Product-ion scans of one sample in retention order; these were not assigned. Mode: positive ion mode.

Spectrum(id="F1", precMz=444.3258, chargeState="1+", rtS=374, msms=[(57.033, 40), (57.069, 30), (60.080, 140), (67.053, 36), (69.069, 43), (81.069, 52), (83.084, 33), (84.080, 48), (85.027, 1000), (91.053, 41), (93.068, 56), (95.084, 77), (97.100, 27), (107.084, 37), (109.100, 37), (121.100, 39), (144.100, 61), (287.218, 53)])

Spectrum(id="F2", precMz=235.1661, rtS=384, msms=[(58.065, 34), (86.095, 1000), (217.155, 106)])

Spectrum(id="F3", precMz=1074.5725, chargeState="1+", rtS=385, msms=[(70.064, 841), (86.095, 212), (112.111, 71), (116.069, 176), (120.079, 199), (130.048, 152), (141.137, 86), (147.074, 255), (243.145, 124), (244.125, 1000), (259.176, 104), (263.135, 109), (271.139, 92), (287.171, 441), (315.166, 132), (357.207, 89), (541.327, 74), (716.384, 85)])

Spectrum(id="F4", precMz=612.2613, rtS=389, msms=[(119.084, 149), (126.020, 1000), (133.099, 152), (157.099, 141), (208.061, 210), (209.129, 164), (335.230, 261), (336.235, 241), (354.247, 157), (460.245, 188), (461.246, 175), (462.260, 192), (478.255, 707), (479.259, 788), (496.267, 218), (497.267, 144), (514.276, 211), (515.278, 261)])

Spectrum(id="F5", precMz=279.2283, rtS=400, msms=[(55.054, 37), (67.053, 160), (69.069, 47), (79.053, 41), (81.069, 193), (83.084, 30), (91.053, 38), (93.068, 47), (95.084, 164), (109.100, 81), (121.099, 48), (123.115, 33), (171.034, 33), (173.049, 148), (201.043, 506), (219.054, 1000), (261.218, 33), (279.227, 123)])

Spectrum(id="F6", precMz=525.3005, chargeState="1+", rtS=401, msms=[(70.064, 28), (84.079, 46), (86.095, 64), (116.069, 50), (156.078, 70), (184.073, 1000), (229.151, 24), (269.161, 299), (297.156, 304)])

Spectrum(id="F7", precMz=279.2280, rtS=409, msms=[(55.054, 27), (67.053, 102), (69.069, 27), (77.038, 25), (79.053, 36), (81.069, 124), (93.069, 36), (95.048, 41), (95.084, 102), (109.100, 56), (121.099, 25), (149.021, 26), (171.033, 41), (173.049, 133), (201.043, 524), (219.054, 1000), (261.218, 21), (279.227, 99)])

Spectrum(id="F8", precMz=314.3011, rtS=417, msms=[(55.054, 122), (56.049, 106), (57.069, 201), (60.044, 151), (67.053, 75), (69.069, 86), (71.085, 104), (72.080, 82), (81.069, 214), (83.084, 96), (93.069, 71), (95.084, 121), (107.084, 83), (268.297, 74), (279.228, 200), (284.291, 188), (296.291, 216), (314.303, 1000)])

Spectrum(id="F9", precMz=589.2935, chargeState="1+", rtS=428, msms=[(91.053, 32), (124.074, 106), (138.090, 38), (180.099, 606), (211.120, 49), (225.099, 78), (271.140, 97), (273.153, 32), (284.108, 41), (297.120, 107), (298.124, 34), (299.134, 1000), (299.169, 35), (301.150, 285), (303.166, 324), (464.212, 149), (465.214, 80), (589.289, 57)])

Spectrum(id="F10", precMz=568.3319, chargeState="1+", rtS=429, msms=[(60.080, 177), (71.072, 64), (79.053, 22), (86.095, 539), (91.053, 20), (98.983, 43), (104.105, 1000), (124.998, 272), (184.071, 880), (550.321, 67), (568.331, 239)])

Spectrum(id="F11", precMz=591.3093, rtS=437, msms=[(55.054, 42), (108.079, 42), (120.079, 36), (124.074, 109), (138.089, 53), (180.099, 646), (240.121, 40), (242.137, 38), (271.140, 35), (273.155, 117), (299.135, 579), (300.138, 57), (301.115, 35), (301.150, 1000), (303.166, 290), (466.226, 297), (467.232, 102), (591.307, 173)])

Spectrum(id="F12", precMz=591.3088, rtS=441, msms=[(55.054, 57), (120.079, 42), (124.074, 72), (138.089, 64), (180.099, 597), (197.105, 60), (240.120, 45), (241.129, 41), (273.155, 50), (299.134, 1000), (300.137, 95), (301.150, 595), (303.163, 156), (305.180, 49), (464.213, 42), (466.225, 287), (467.233, 42), (591.307, 138)])

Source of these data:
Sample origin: Mus musculus
Acquired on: Q Exactive
Sample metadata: method: Q Exactive; material: feces; strain: C57BL/6J
Dataset: Hyperglycemic Gut Antibiotic Resilience
Tags: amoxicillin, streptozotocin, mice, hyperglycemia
